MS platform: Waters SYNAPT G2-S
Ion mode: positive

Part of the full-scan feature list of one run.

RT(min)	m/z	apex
11.17	258.899	2.3e2
11.17	750.790	2.1e2
11.17	184.980	1.8e2
11.23	378.900	1.0e3
11.23	245.100	9.8e2
11.23	313.235	5.0e2
11.23	305.157	4.5e2
11.23	231.119	4.2e2
11.31	106.951	7.8e2
11.31	258.279	5.4e2
11.31	231.148	2.8e2
11.31	166.135	2.4e2
11.31	342.270	2.1e2
11.31	263.162	2.0e2
11.31	572.830	1.7e2
11.31	311.148	1.6e2
11.31	582.856	1.6e2
11.36	611.424	1.1e3
11.36	110.072	8.3e2
11.36	760.818	3.8e2
11.36	167.118	3.5e2
11.36	149.108	3.4e2
11.36	161.019	3.2e2
11.36	231.142	2.3e2
11.36	181.108	1.8e2
11.42	150.103	7.0e2
11.42	745.593	5.4e2
11.42	624.841	4.3e2
11.42	103.076	3.9e2
11.42	421.237	3.0e2
11.42	174.104	2.4e2
11.42	405.173	2.1e2
11.42	200.146	2.0e2
11.42	258.823	1.7e2
11.42	244.123	1.6e2
11.42	159.101	1.3e2
11.50	634.869	4.1e2
11.50	771.611	2.7e2
11.50	291.194	2.3e2
11.50	226.216	2.2e2
